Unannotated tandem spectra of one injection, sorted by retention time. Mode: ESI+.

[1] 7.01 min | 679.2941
123.1123 4.0
177.1089 3.1
193.1066 3.6
289.1484 3.1
337.1046 43.7
338.1050 5.0
340.0721 3.1
359.2367 3.5
365.1348 100.0
366.1387 22.9
367.1436 6.8
381.0506 3.2
395.1911 3.5
552.3152 2.9
560.8479 3.6
597.8525 3.6
675.9765 3.1
677.3657 3.2

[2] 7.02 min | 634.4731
102.0689 12.7
335.2310 13.1
339.1194 16.2
352.1791 12.2
377.2114 17.0
385.2618 12.7
411.1301 13.5
524.8341 12.2
622.9298 41.1
623.4343 14.0
624.9456 11.8
625.3900 21.4
631.2462 17.0
631.4488 100.0
631.9519 64.6
632.2155 13.5
632.4515 45.4
632.9471 26.2

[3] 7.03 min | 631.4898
111.0697 10.5
133.0829 17.8
177.1155 15.4
261.1108 29.6
276.1689 10.9
319.2265 10.1
337.1035 25.5
409.1316 25.1
434.8232 10.5
450.1053 11.3
507.1978 17.0
508.2020 17.8
538.8287 10.9
615.3696 11.7
622.9368 16.6
623.4299 26.3
626.4444 12.1
629.2349 100.0

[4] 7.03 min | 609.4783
102.0671 50.8
105.0318 49.2
124.0799 72.9
133.0859 69.5
134.0955 39.0
144.0787 84.8
163.0733 100.0
262.1077 42.4
297.1657 40.7
339.7276 59.3
359.2142 40.7
369.1899 42.4
395.3626 61.0
526.4319 59.3
531.3867 84.8
600.9250 74.5
601.4197 67.8
602.4217 42.4

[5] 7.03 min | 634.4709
117.0878 16.0
133.0862 32.0
240.1817 14.3
292.1145 13.7
295.1844 14.3
337.1064 20.6
338.1142 17.7
365.1361 25.7
377.1522 16.0
485.3610 16.6
553.4375 27.4
623.4324 30.3
625.4201 14.3
626.4081 15.4
631.2473 16.0
631.4440 100.0
631.9539 49.7
632.4479 30.3

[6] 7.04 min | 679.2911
163.0761 2.8
198.9723 3.2
210.0927 2.8
306.7221 3.1
333.1629 3.1
337.1041 52.2
338.1075 6.4
339.1103 4.6
361.2747 2.7
365.1353 100.0
366.1397 22.1
367.1405 4.9
367.2212 3.5
557.3962 3.3
558.4190 5.4
657.3260 3.5
677.3538 4.1
677.4543 5.4

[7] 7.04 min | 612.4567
133.0846 10.6
146.0953 7.0
155.0956 8.5
333.1833 9.3
395.3596 10.4
451.0803 7.0
487.9094 8.0
516.3191 7.3
531.3848 42.7
532.3969 10.1
600.9147 11.7
601.9166 7.8
603.4011 14.2
603.8896 10.4
609.4380 34.2
609.9344 100.0
610.4387 38.3
610.9378 28.8

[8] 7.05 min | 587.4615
89.0592 26.9
102.0669 40.7
117.0909 40.7
123.0660 25.0
124.0783 37.0
125.0859 29.6
133.0859 63.9
177.1178 37.0
243.1491 25.9
365.1365 38.0
424.2492 24.1
518.7074 25.0
578.9069 100.0
579.4171 49.1
579.9233 37.0
581.3983 36.1
581.8893 40.7
585.4379 25.0

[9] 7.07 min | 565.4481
125.1325 10.8
133.0836 30.9
144.0799 10.4
155.1030 10.4
191.0838 10.4
251.1228 20.9
333.1885 16.5
337.0964 21.7
339.7202 11.6
362.2352 12.5
458.7932 10.8
461.2621 14.5
537.3525 18.1
556.8936 100.0
557.3986 41.4
557.8952 30.5
559.3719 40.6
559.8724 22.1

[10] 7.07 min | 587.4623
124.0827 62.5
144.0834 65.0
177.1139 60.0
178.1053 62.5
318.2041 67.5
333.1796 57.5
337.1061 100.0
350.2750 80.0
357.0843 60.0
501.3032 60.0
541.3330 60.0
548.8487 57.5
578.9082 97.5
579.9041 62.5
581.8951 80.0
584.4662 57.5
585.3221 82.5
585.4445 82.5

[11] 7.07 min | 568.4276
175.0999 6.4
177.1087 10.0
188.0997 6.4
221.1407 9.6
333.1874 7.5
339.7092 6.0
463.2559 6.2
556.8969 21.8
557.3957 44.5
557.8942 23.9
559.3745 29.3
559.8735 15.0
560.3796 9.4
565.4084 73.9
565.9089 100.0
566.4158 31.4
566.5554 6.0
566.9203 16.2

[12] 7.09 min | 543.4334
102.0671 12.3
124.0791 11.0
133.0859 28.2
134.0872 8.7
177.1115 11.9
254.1448 10.6
337.1097 17.8
349.7726 7.2
436.7754 11.2
437.2851 8.5
494.8496 9.7
509.9995 8.3
526.8675 9.7
534.8840 100.0
535.3850 48.5
535.8855 24.2
537.3591 19.5
537.8665 14.2

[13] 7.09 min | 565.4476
133.0875 84.2
239.1503 29.3
268.2725 29.3
327.3056 31.7
351.0456 35.4
359.0218 29.3
365.1243 28.1
394.3021 31.7
421.3910 36.6
465.7626 31.7
498.4845 29.3
507.4923 30.5
514.8608 63.4
518.9968 28.1
519.3231 28.1
556.8950 87.8
557.3970 100.0
557.9011 54.9

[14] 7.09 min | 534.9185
133.0861 58.8
265.1681 49.0
269.2493 45.1
285.2765 64.7
295.6892 49.0
297.2443 45.1
305.7434 100.0
319.2583 45.1
329.2979 45.1
337.0938 47.1
340.2113 51.0
364.2283 47.1
439.7520 72.5
483.7980 49.0
512.8727 58.8
526.8557 54.9
531.3863 51.0
532.3493 62.8

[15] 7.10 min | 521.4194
124.0804 15.5
127.1467 10.3
133.0859 17.8
177.1154 7.3
232.1350 8.4
243.1476 7.8
285.2778 7.8
286.2864 8.8
414.7583 20.5
417.2368 8.8
473.3283 8.2
504.8627 9.6
512.8694 100.0
513.3718 92.4
513.8719 33.5
515.3474 57.7
515.8504 46.5
516.3556 11.3

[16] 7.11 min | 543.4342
125.0969 24.6
133.0842 24.6
144.0786 21.9
155.0954 22.8
337.1082 43.0
340.2186 22.8
427.7823 26.3
436.7696 22.8
489.4869 22.8
492.8669 35.1
498.4859 24.6
519.0182 24.6
534.8838 100.0
535.3877 66.7
535.8953 35.1
537.3583 31.6
537.8576 35.1
540.8840 22.8

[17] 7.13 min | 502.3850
133.0858 13.7
199.1265 11.2
243.1489 11.9
254.1373 12.4
393.2486 12.7
395.2297 14.1
490.8563 100.0
491.3606 48.4
491.8598 40.2
492.3643 14.4
492.8627 20.6
493.3339 61.0
493.8375 20.6
494.3397 13.2
499.3704 99.5
499.8713 79.9
500.3776 27.5
500.8728 23.6

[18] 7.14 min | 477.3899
102.0653 11.9
133.0852 10.9
177.1082 10.3
232.1214 7.4
262.1237 4.6
285.2776 7.9
362.2191 6.7
370.7330 14.7
371.2372 6.9
377.2177 5.6
460.3371 6.2
468.8445 100.0
469.3485 40.1
469.8447 19.2
470.3396 9.1
471.3212 53.9
471.8258 26.4
472.3184 7.2

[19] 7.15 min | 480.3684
133.0847 30.2
177.1122 20.1
221.1419 20.9
241.2539 14.7
243.1489 17.6
327.7627 16.2
333.1849 14.7
371.2338 13.7
460.3220 15.1
468.8451 100.0
469.3458 98.6
469.8379 30.9
471.3233 70.5
471.8253 77.3
477.3565 52.5
477.8608 55.7
478.3120 16.2
478.3607 14.7

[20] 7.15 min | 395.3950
91.0384 40.9
107.0853 53.0
119.0840 95.5
125.1325 39.4
133.1018 100.0
142.0774 43.9
144.0858 43.9
145.1021 66.7
147.1189 62.1
159.1162 78.8
161.1354 40.9
188.1517 56.1
195.1207 68.2
201.1603 50.0
235.2368 42.4
255.2126 95.5
275.2727 60.6
297.2568 63.6

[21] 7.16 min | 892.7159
115.9545 24.0
119.0863 24.0
133.0834 35.0
155.1079 24.0
177.1116 84.0
207.0488 25.0
312.1924 25.0
329.3052 27.0
440.2090 27.0
553.7133 28.0
636.5207 25.0
764.3839 27.0
791.8096 25.0
833.7828 27.0
838.1232 31.0
875.6301 100.0
876.6437 36.0
877.6190 57.0

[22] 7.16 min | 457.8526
133.0854 15.5
141.1151 17.7
155.0980 25.8
188.1046 24.0
221.1391 17.0
254.1462 17.7
340.2100 17.0
351.1973 22.2
362.2276 14.8
446.8299 58.7
447.3325 42.8
447.8301 19.9
449.3084 100.0
449.8109 53.2
450.3165 20.3
450.8069 16.6
455.3472 58.7
455.8438 22.9

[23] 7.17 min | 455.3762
102.0669 11.9
133.0857 21.2
141.1125 9.9
178.1185 15.7
221.1376 11.4
327.7591 11.6
340.2037 20.2
348.7236 17.2
349.7690 11.4
351.1984 13.4
446.8300 100.0
447.3311 72.0
447.8326 20.7
448.3442 10.4
449.3070 86.9
449.8096 39.9
450.3018 8.8
450.6791 8.1

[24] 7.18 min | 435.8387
177.1123 10.6
183.0833 11.0
221.1382 10.3
224.0471 10.6
285.2769 10.6
318.1966 17.5
318.6940 13.4
326.1594 12.0
329.1843 23.3
392.2521 9.9
424.8211 37.0
425.3159 32.9
425.8147 9.9
427.2951 100.0
427.7983 36.3
428.2931 18.2
433.3246 9.9
433.8318 13.4

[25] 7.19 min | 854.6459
115.9546 19.1
147.0365 17.3
196.0161 20.0
351.2248 20.0
361.2296 18.2
365.1371 23.6
479.2304 20.9
496.2856 18.2
515.3664 20.0
562.3780 21.8
625.3637 20.9
651.1572 19.1
715.0765 20.0
850.6428 100.0
851.5467 20.9
851.6266 36.4
852.3525 20.0
852.4720 18.2

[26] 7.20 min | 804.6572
133.0849 29.4
163.8454 9.6
177.1115 11.7
191.0922 10.3
221.1373 13.5
265.1635 16.7
283.1148 9.6
285.2788 18.4
293.1768 31.9
294.1851 14.2
311.1905 59.2
329.3085 17.0
547.4068 35.4
548.4086 39.0
549.4110 16.7
787.5746 100.0
788.5771 55.3
802.5249 10.6

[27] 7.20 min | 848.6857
103.0799 56.9
111.9726 34.5
129.0711 39.7
152.0624 34.5
221.1402 39.7
226.9972 36.2
325.1906 39.7
328.8906 36.2
381.3420 39.7
397.2376 37.9
441.3447 43.1
548.3788 36.2
574.3584 41.4
632.3693 36.2
808.0009 50.0
831.6016 100.0
832.6128 72.4
845.0457 46.6

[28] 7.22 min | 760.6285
90.0659 10.2
133.0858 58.9
177.1142 18.6
208.1260 10.6
221.1397 17.8
241.2535 15.7
245.1436 9.7
267.1842 10.2
309.1905 19.9
329.3032 30.5
449.2868 10.6
547.3359 20.3
559.9302 10.6
743.5492 100.0
744.5513 35.2
745.5594 21.2
746.5665 16.5
749.6786 11.0

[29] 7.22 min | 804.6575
89.0648 30.8
133.0871 26.4
177.1089 29.7
265.1618 38.4
268.8037 27.5
285.2760 51.6
293.1759 65.9
294.1721 34.1
311.1873 80.2
329.1927 45.0
441.2825 35.2
523.7188 29.7
525.4630 33.0
547.3996 65.9
548.4037 39.6
607.0423 28.6
787.5857 100.0
789.5773 34.1

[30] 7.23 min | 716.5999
117.0909 18.4
133.0862 31.8
177.1086 24.7
207.0374 9.8
221.1417 9.8
283.1815 16.9
285.2791 23.1
309.1969 20.8
330.3030 15.7
373.3358 12.9
441.2830 12.2
502.3143 10.6
503.3047 15.7
523.4411 11.0
672.9659 9.8
699.5228 100.0
700.5305 30.2
701.5364 14.1

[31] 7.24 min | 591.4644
105.0706 10.0
107.0498 5.4
109.0235 4.8
139.1477 5.2
149.1026 4.2
182.1051 5.4
201.1349 4.6
212.1468 4.6
213.1616 6.2
225.1601 7.6
291.1636 4.4
311.1905 5.6
411.3621 100.0
412.3647 34.5
413.3680 12.5
429.3712 22.7
483.7982 5.2
573.4196 4.8

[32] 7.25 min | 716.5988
165.0716 16.2
177.1079 42.7
195.1149 20.5
221.1370 18.9
223.1548 13.0
265.1642 23.8
285.2804 29.2
309.1902 23.2
329.3087 16.8
353.2205 19.5
397.2445 30.8
415.2582 13.0
503.3099 21.1
699.5251 100.0
700.5294 40.6
701.5383 24.9
702.5363 16.8
714.4418 15.7

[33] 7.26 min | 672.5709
89.0610 7.5
117.0912 14.3
133.0846 15.6
139.1523 8.1
177.1145 17.8
178.1131 8.7
198.2251 14.6
202.1371 7.5
221.1435 16.5
265.1646 26.2
285.2795 12.8
329.3009 7.8
337.2178 8.4
353.2210 7.5
655.4979 100.0
656.5027 35.8
657.5155 16.2
670.3220 7.8

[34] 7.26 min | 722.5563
239.9381 76.7
278.1414 66.7
303.1263 66.7
315.1821 66.7
330.3016 66.7
333.0900 70.0
337.1067 76.7
359.0744 66.7
407.2021 73.3
461.2250 66.7
512.2423 66.7
583.4664 73.3
702.5323 53.3
718.5627 90.0
719.4392 43.3
719.5650 43.3
720.3970 100.0

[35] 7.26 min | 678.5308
163.0800 2.4
267.0038 2.6
287.8682 3.6
288.9859 2.4
337.1044 51.6
338.1084 7.7
338.2227 2.4
339.1003 2.5
365.1356 100.0
366.1386 18.6
367.1386 4.9
380.2396 2.3
470.3481 2.6
614.4469 2.4
657.5045 3.7
663.0626 2.6
676.3328 2.8
676.5422 3.9

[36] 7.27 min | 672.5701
103.0737 11.6
133.0851 28.7
149.0624 13.0
177.1128 12.5
195.2038 12.5
241.2551 21.3
285.2768 17.1
286.2805 15.7
329.3012 22.7
330.3126 14.3
379.7397 12.0
459.2797 16.7
461.2849 15.3
655.4941 100.0
656.4992 79.6
657.5027 16.7
664.9688 15.3
670.2964 13.4

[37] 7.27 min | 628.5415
103.0752 15.3
133.0880 9.5
149.0516 8.4
233.0887 9.1
239.1516 8.8
243.0527 10.6
285.2776 28.5
287.1838 12.0
321.1511 8.8
329.3017 8.4
335.7007 9.9
387.2037 9.9
415.2520 10.9
422.2240 9.9
567.4362 9.1
611.4728 100.0
612.4691 35.4
613.4791 19.0

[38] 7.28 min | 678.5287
208.1374 3.3
254.2103 3.5
336.7762 4.2
337.1027 54.0
338.1091 12.9
339.1165 5.6
361.2064 3.9
365.1346 100.0
365.2536 3.9
366.1383 25.6
367.1410 5.3
385.2304 3.3
417.0836 3.8
444.1013 3.3
470.2490 3.5
482.2816 3.3
485.9740 3.3
590.4177 3.3

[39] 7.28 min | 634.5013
97.0616 71.5
171.1010 75.0
220.9785 78.6
221.1249 71.5
233.0856 71.5
244.9940 71.5
254.1343 78.6
290.2143 75.0
293.1797 78.6
325.1938 92.9
335.2236 92.9
337.0991 75.0
343.0190 75.0
350.2413 100.0
423.2665 75.0
493.2863 75.0
600.8265 75.0
627.3634 85.7

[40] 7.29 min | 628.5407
105.0330 7.4
131.0711 7.1
133.0869 27.4
177.1141 29.0
221.1385 15.3
241.2480 9.2
265.1627 15.8
266.1697 10.6
283.1749 9.2
285.2809 18.7
329.3073 16.1
330.3049 12.9
337.1125 9.0
415.2546 19.5
523.4307 11.1
567.4399 10.3
611.4725 100.0
612.4767 43.5

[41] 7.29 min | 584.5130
133.0879 28.9
177.1120 8.3
209.1686 9.1
265.1618 16.1
267.1577 10.7
282.9976 10.3
285.2711 20.7
309.1880 9.5
328.1985 9.9
329.2984 9.9
349.2673 9.5
365.1353 20.7
371.2263 22.7
373.3275 9.5
479.3894 10.3
567.4478 100.0
568.4554 38.4
569.4530 9.5

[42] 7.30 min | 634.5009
133.0888 78.1
142.9377 71.9
147.1014 78.1
154.0079 59.4
156.9633 65.6
168.1026 78.1
173.9977 75.0
186.9099 62.5
269.1722 81.2
281.1775 78.1
285.0081 65.6
298.7994 75.0
334.1980 84.4
337.1195 68.8
365.1433 100.0
425.2982 62.5
450.4133 62.5
575.6693 81.2

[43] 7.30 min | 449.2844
107.0848 6.8
119.0842 7.1
155.0683 7.1
281.1875 6.4
295.7244 7.4
305.2091 6.4
317.2791 6.8
349.3304 6.4
369.2950 100.0
370.3008 16.6
384.1738 6.4
397.3325 7.8
399.7658 6.4
401.2859 6.4
411.2408 6.4
433.2162 12.2
447.2834 6.4

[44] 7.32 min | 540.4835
133.0886 11.6
177.1111 25.1
178.1152 6.5
221.1357 16.7
261.1107 6.5
283.1704 8.4
285.2824 9.2
309.2065 10.8
327.1978 24.0
329.3051 18.1
360.2513 6.5
435.3809 8.1
489.4786 6.7
498.4992 6.7
507.5042 15.4
523.4206 100.0
524.4229 48.0
525.4237 10.5

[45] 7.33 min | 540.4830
133.0862 18.8
177.1112 13.0
221.1381 4.8
265.1671 6.3
283.1740 4.1
285.2785 15.4
286.2816 3.9
309.1926 4.0
327.2015 18.3
328.2046 4.4
329.3025 14.6
330.3036 7.4
479.3847 7.6
480.4017 3.8
498.4986 3.9
507.9944 3.8
523.4192 100.0
524.4227 35.0

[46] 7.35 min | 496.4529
133.0858 13.1
135.1012 3.5
177.1120 11.2
178.1140 4.0
195.1197 3.2
197.2269 4.6
221.1378 4.4
241.2535 4.7
261.1115 3.2
265.1612 3.2
283.1744 20.6
284.1772 4.8
285.2776 13.3
286.2835 9.2
296.0390 2.8
479.3933 100.0
480.3970 23.4
481.3956 5.8

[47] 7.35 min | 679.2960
177.1116 2.7
201.0560 2.8
221.1398 2.7
222.0721 3.1
245.1311 2.9
253.1653 2.6
256.2753 2.9
282.0483 4.5
337.1049 52.7
338.1049 17.6
364.0577 3.2
365.1360 100.0
366.1397 20.3
367.1451 4.3
405.2307 2.8
411.2004 3.3
413.1259 2.9
661.3898 3.2

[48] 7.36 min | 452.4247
127.1445 4.7
133.0847 22.1
177.1142 11.0
197.2256 4.5
221.1323 7.0
239.1494 24.1
240.1518 16.2
241.2493 9.8
285.2734 15.5
286.2793 4.7
291.1635 4.7
348.3202 5.3
365.1290 5.5
413.2673 8.8
433.2146 5.7
435.3671 100.0
436.3708 27.4
437.3770 8.6

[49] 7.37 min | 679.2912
150.0681 2.5
232.1365 3.3
285.0146 2.4
307.1259 2.5
335.2382 3.3
337.1053 45.7
338.1088 15.3
339.1125 3.9
365.1346 100.0
365.1905 4.0
366.1379 23.5
367.1385 5.5
368.1474 2.6
587.9370 2.4
608.1594 3.5

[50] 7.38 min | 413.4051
109.0712 55.8
147.1135 44.2
155.8864 53.5
157.1027 44.2
238.1306 44.2
281.2486 44.2
326.1878 44.2
337.0938 46.5
351.2058 48.8
390.2616 55.8
395.3641 100.0
396.3677 39.5
411.0955 48.8
411.3132 46.5

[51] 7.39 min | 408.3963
125.1347 8.2
133.0858 32.3
142.1756 7.5
177.0401 10.8
177.1079 14.0
195.1225 43.7
196.0187 8.6
196.1273 12.9
199.1994 7.9
209.0075 8.2
232.1668 11.1
243.2667 8.2
329.3138 7.9
365.2537 8.6
388.2217 7.9
391.3414 100.0
392.3406 43.4
394.3377 7.9

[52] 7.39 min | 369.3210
150.8998 82.0
157.0978 56.4
241.1378 59.0
309.8920 61.5
352.3134 51.3
359.2065 69.2
361.8908 48.7
366.1404 87.2
367.1389 100.0
367.2001 33.3
367.3315 51.3

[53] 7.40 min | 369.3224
123.1166 22.8
125.1333 21.1
127.0728 19.3
133.1003 16.7
137.9845 19.3
141.9552 19.3
161.1282 18.4
177.0189 18.4
201.0700 17.6
232.0638 17.6
241.9412 20.2
268.2627 18.4
285.1724 17.6
305.9215 17.6
337.1668 17.6
366.1310 32.4
367.1418 100.0
367.3328 17.6

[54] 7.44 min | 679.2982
91.0556 3.3
105.0331 3.3
136.1224 2.8
163.1005 2.6
262.9164 3.3
286.7935 3.3
334.2127 3.2
337.1061 53.1
338.1094 6.8
339.1071 4.7
365.1349 100.0
366.1383 30.8
366.2123 2.9
426.8909 3.2
449.3508 3.1
494.3562 2.8
512.4276 3.3
551.9746 2.8

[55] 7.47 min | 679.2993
105.0331 3.2
131.0848 3.2
191.0400 3.5
236.9418 2.8
242.0219 2.8
319.1770 2.9
337.1035 47.7
338.1077 13.5
365.1359 100.0
366.1396 36.0
408.3350 2.8
415.2913 2.9
457.3554 4.3
458.3576 2.8
484.8532 2.8
498.2233 3.6
608.9793 2.8
658.4789 2.8

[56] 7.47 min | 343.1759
105.0339 92.0
106.0376 19.3
158.1864 8.4
163.0746 100.0
164.0785 34.3
165.0864 9.5
181.1647 9.5
213.0370 7.3
257.1388 7.7
267.0149 10.2
272.0639 8.8
295.2973 7.3
296.2035 8.4
304.2062 8.4
319.1912 6.9
325.2086 7.7
325.2659 7.7
327.1693 9.1

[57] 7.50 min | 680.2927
214.1557 2.7
243.8192 2.5
245.1031 2.7
261.1075 2.3
317.2118 2.3
337.1053 51.7
338.1065 11.1
364.8350 2.3
365.1349 100.0
366.1394 27.7
367.1466 4.9
376.0370 2.8
379.1396 2.3
457.3690 2.4
458.7137 2.7
592.9718 2.3
601.4167 2.3
653.4319 2.4

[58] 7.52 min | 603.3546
142.9355 18.0
151.0245 19.7
165.9646 23.9
202.8758 17.1
261.1035 18.8
310.1232 18.0
337.1006 23.9
359.2519 20.5
365.1365 100.0
366.1348 18.0
391.2838 19.7
473.3115 25.6
488.2872 18.0
506.3825 18.0
523.3398 18.0
524.4609 29.1
559.4976 20.5
593.8873 20.5

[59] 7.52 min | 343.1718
105.0326 47.0
153.0152 6.0
153.1283 7.0
163.0753 100.0
164.0769 10.9
195.1762 4.9

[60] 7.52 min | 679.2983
105.0351 2.7
132.9903 3.4
133.0843 3.6
149.0566 3.4
163.0801 2.6
195.1012 3.0
251.1321 2.9
265.1586 3.0
336.1134 2.9
337.1041 64.0
338.1039 6.7
339.1058 7.4
364.1452 3.5
365.1352 100.0
366.1403 18.7
367.1401 3.1
635.1422 3.1
637.3188 3.6

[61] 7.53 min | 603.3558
131.0119 16.8
133.0889 17.6
186.1251 16.8
195.0612 24.4
221.0866 20.6
238.0694 17.6
239.0890 22.9
261.1133 40.5
298.8614 18.3
307.1950 22.1
325.2046 22.1
365.1362 100.0
366.1359 43.5
367.1409 27.5
483.3556 25.9
504.7059 18.3
601.2183 22.9
601.3613 17.6

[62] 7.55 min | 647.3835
105.0310 6.0
105.0677 7.3
142.0050 6.8
177.1059 5.5
195.0606 5.5
215.1286 5.5
221.0816 5.7
239.0784 6.0
261.1172 6.2
287.1402 10.4
287.8954 6.8
337.1034 100.0
337.2072 5.7
338.1072 10.9
527.3916 13.8
528.3837 13.5
543.3864 9.1
612.8762 6.5

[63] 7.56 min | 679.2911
149.0638 3.3
164.0770 3.4
189.2249 3.4
230.9324 3.7
258.9753 3.1
270.9236 3.3
321.2155 3.4
328.2633 3.1
337.1058 64.0
337.1962 4.0
338.1111 15.5
339.1026 3.1
340.1052 3.1
345.2360 3.3
365.1360 100.0
366.1386 30.1
633.9350 3.3
677.4225 3.9

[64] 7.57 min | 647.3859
141.9719 8.1
149.0577 7.8
208.1203 7.8
222.1463 8.8
237.0700 7.8
240.0862 7.8
241.1049 8.4
274.1866 8.1
310.1372 9.1
337.1046 100.0
351.1986 7.8
365.1346 10.8
391.2759 11.5
411.3094 7.8
516.3145 8.8
527.3954 25.7
528.3887 8.4
567.4646 10.5

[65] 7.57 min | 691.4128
133.0820 35.8
239.1812 46.2
267.1275 37.3
287.1441 31.3
293.2132 29.8
295.0341 29.8
309.1376 44.8
348.2485 32.8
365.1340 100.0
538.3488 35.8
571.4255 65.6
572.4321 79.1
681.4780 31.3
683.4550 34.3
687.0173 31.3
687.5437 31.3
689.3593 31.3
689.4756 43.3

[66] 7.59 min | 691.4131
103.0738 25.5
117.0921 21.4
149.0614 23.5
177.0772 23.5
195.0581 32.6
196.0634 26.5
239.0881 35.7
259.0841 27.6
285.1290 39.8
347.2582 33.7
364.2856 27.6
365.1380 29.6
571.4186 100.0
572.4255 51.0
589.4202 30.6
592.4511 22.5
663.4935 24.5
689.8450 24.5

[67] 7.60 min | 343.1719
105.0329 55.8
106.0361 6.3
107.0416 7.2
121.0604 6.6
136.8192 6.3
156.1448 6.3
162.1496 6.9
163.0754 100.0
164.0805 11.6
189.1265 6.0
233.2225 6.6
250.8801 6.6
273.0223 7.5
279.2311 5.3
282.0752 6.6
292.2029 6.3
332.1982 6.9

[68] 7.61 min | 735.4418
101.0531 20.0
109.0963 18.3
125.0859 20.9
129.0576 19.1
271.1562 24.3
287.1482 19.1
357.1973 20.9
365.1315 20.0
366.7605 20.0
391.2840 21.7
394.2473 19.1
437.2856 20.0
471.3930 19.1
615.4369 100.0
616.4487 63.5
634.4558 24.3
635.4559 31.3
693.4744 19.1

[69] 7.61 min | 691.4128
121.0976 33.3
215.1404 31.8
219.1251 39.4
240.0956 43.9
264.2368 31.8
294.2412 31.8
309.1263 57.6
337.1271 40.9
351.2240 31.8
365.1376 100.0
377.2683 30.3
525.8554 34.8
571.4129 56.1
572.4194 47.0
573.4077 36.4
592.4494 31.8
689.3195 48.5
689.5685 34.8

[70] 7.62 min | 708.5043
175.1379 4.1
180.9801 4.1
211.1548 3.9
295.1996 3.9
337.1038 3.9
365.1351 100.0
366.1399 30.7
367.1392 8.8
408.0619 4.2
442.2684 4.8
505.4167 3.7
507.3452 3.7
586.9064 4.9
611.4745 5.5
628.4949 19.4
629.4967 6.4
630.4834 3.7
673.9935 4.2

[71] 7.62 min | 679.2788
111.0844 4.5
117.0878 4.1
189.0938 3.9
243.1058 3.9
287.0764 4.1
297.1693 4.3
315.1861 5.2
331.2238 5.5
337.1031 42.1
338.1084 8.9
365.1340 100.0
366.1405 29.5
381.3188 4.1
408.3471 4.3
487.3871 4.8
635.1475 4.6
659.4437 4.6
673.7767 4.6

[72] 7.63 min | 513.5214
95.0847 5.8
97.0993 6.3
109.1010 5.8
117.0685 6.3
123.1199 9.2
125.1327 5.8
135.1175 6.8
221.2250 15.8
239.2361 100.0
240.2384 36.7
241.2504 6.1
256.8648 6.1
257.2479 91.7
258.2497 14.4
275.2568 18.5
309.2871 6.8
429.1437 7.1
510.3953 7.1

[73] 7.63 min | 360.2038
75.9609 2.4
96.9168 2.3
105.0330 38.8
106.0373 5.2
163.0757 100.0
163.1133 3.3
164.0771 31.7
209.1832 2.1
251.0063 2.1
285.2172 2.1
295.2291 2.7
296.7944 3.2
313.2115 5.1
321.2158 2.3
339.3066 2.1

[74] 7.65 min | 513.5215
97.1009 8.3
109.1031 8.0
111.1159 7.6
123.0418 7.6
123.1152 8.3
125.1326 8.9
137.1357 11.1
221.2216 10.5
221.2553 8.3
239.2378 66.3
240.2389 18.5
257.2464 100.0
258.2492 22.0
275.2545 13.4
283.1750 8.9
453.2749 7.6
465.1326 7.6
511.3095 9.9

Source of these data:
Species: Homo sapiens
Mass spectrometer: maXis
Preparation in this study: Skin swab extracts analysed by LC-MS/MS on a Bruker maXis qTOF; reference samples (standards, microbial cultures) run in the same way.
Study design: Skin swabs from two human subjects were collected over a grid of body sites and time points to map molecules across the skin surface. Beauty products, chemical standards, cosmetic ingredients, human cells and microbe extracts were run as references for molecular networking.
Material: skin swab
Study: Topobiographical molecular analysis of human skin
